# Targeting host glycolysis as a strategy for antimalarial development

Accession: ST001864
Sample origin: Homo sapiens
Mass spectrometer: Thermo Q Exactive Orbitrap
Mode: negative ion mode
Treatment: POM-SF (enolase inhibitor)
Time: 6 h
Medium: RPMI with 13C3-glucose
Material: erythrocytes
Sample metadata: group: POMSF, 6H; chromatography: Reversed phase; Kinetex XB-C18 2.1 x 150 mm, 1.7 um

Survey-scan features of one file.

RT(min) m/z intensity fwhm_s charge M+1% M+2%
1.00 98.023 6.5e5 6 - - -
1.00 97.039 1.4e5 15 - - -
1.00 248.960 1.1e4 25 - - -
1.00 197.030 9.0e3 9 - - -
1.01 116.927 1.2e6 9 - - -
1.01 92.024 2.4e5 10 - - -
1.01 370.922 8.8e3 21 - - -
1.03 212.978 1.0e4 58 - - -
1.03 199.071 9.0e3 32 - - -
1.05 85.003 7.1e5 4 - - -
1.05 91.028 9.0e4 10 - - -
1.05 60.017 4.9e4 5 - - -
1.05 91.930 8.9e3 13 - - -
1.06 72.991 4.0e5 7 - - -
1.08 305.068 3.5e5 4 2 25 -
1.08 306.066 2.5e4 4 - - -
1.08 61.019 1.7e4 8 - - -
1.09 68.012 1.4e6 9 - - -
1.09 83.023 1.0e6 4 - - -
1.09 98.023 5.8e5 3 - - -
1.09 611.144 3.8e5 4 1 26 10
1.09 354.061 1.4e5 4 - - -
1.09 168.026 6.4e4 5 - - -
1.09 338.066 6.0e4 4 - - -
1.09 633.126 3.6e4 4 - - -
1.09 304.060 2.6e4 4 - - -
1.09 322.071 1.5e4 4 - - -
1.10 89.023 1.1e6 8 - - -
1.10 425.080 1.7e5 3 - - -
1.10 211.928 8.6e4 3 - - -
1.10 210.930 5.5e4 2 - - -
1.10 60.018 4.0e4 4 - - -
1.11 134.893 7.1e6 3 - - -
1.11 195.050 5.7e6 3 1 6 -
1.11 132.029 5.3e6 3 1 5 -
1.11 146.044 4.6e6 3 1 6 -
1.11 136.890 2.2e6 3 - - -
1.11 197.807 9.4e5 3 - - -
1.11 163.839 9.1e5 3 - - -
1.11 165.836 8.9e5 3 - - -
1.11 135.893 7.9e5 3 - - -
1.11 195.810 7.4e5 3 - - -
1.11 191.055 6.9e5 3 - - -
1.11 165.039 5.7e5 3 - - -
1.11 199.804 4.6e5 3 - - -
1.11 132.899 3.6e5 2 - - -
1.11 259.022 2.8e5 3 - - -
1.11 137.890 2.7e5 2 - - -
1.11 133.013 2.1e5 4 - - -
1.11 505.987 1.8e5 2 - - -
1.11 318.076 1.7e5 3 - - -
1.11 149.044 1.6e5 2 - - -
1.11 236.078 1.6e5 6 - - -
1.11 115.002 1.4e5 3 - - -
1.11 147.028 1.3e5 3 - - -
1.11 203.066 1.2e5 3 - - -
1.11 102.054 1.1e5 3 - - -
1.11 267.072 9.1e4 8 - - -
1.11 261.037 8.9e4 2 - - -
1.11 250.093 8.3e4 2 - - -
1.11 193.034 7.8e4 5 - - -
1.11 272.088 7.3e4 3 - - -
1.11 260.088 5.6e4 2 - - -
1.11 217.082 5.1e4 2 - - -
1.11 171.040 4.7e4 3 - - -
1.11 160.060 3.6e4 2 - - -
1.11 233.077 2.9e4 3 - - -
1.13 177.039 3.8e5 3 - - -
1.13 290.088 2.6e5 3 - - -
1.13 189.988 2.2e5 3 - - -
1.13 154.927 2.0e5 3 - - -
1.13 105.018 1.7e5 4 - - -
1.13 200.932 1.5e5 5 - - -
1.13 204.003 1.5e5 3 - - -
1.13 99.924 1.1e5 3 - - -
1.13 202.929 8.5e4 3 - - -
1.13 191.985 7.4e4 2 - - -
1.13 206.001 6.0e4 3 - - -
1.13 161.011 5.2e4 4 - - -
1.14 92.926 1.4e7 2 - - -
1.14 94.923 9.1e6 2 - - -
1.14 92.033 2.3e6 2 - - -
1.14 96.920 1.5e6 3 - - -
1.14 300.748 1.1e6 2 - - -
1.14 316.722 7.1e5 2 - - -
1.14 150.885 6.3e5 3 - - -
1.14 152.882 5.8e5 3 - - -
1.14 168.856 5.2e5 2 - - -
1.14 166.859 5.0e5 2 - - -
1.14 131.045 5.0e5 6 - - -
1.14 104.034 4.1e5 5 - - -
1.14 182.833 2.8e5 3 - - -
1.14 184.830 2.8e5 3 - - -
1.14 88.986 7.5e4 3 - - -
1.15 108.900 6.2e6 3 - - -
1.15 110.897 4.1e6 3 - - -
1.15 102.955 2.4e6 3 - - -
1.15 146.982 1.7e6 3 - - -
1.15 104.952 7.9e5 3 - - -
1.15 201.037 5.8e5 3 - - -
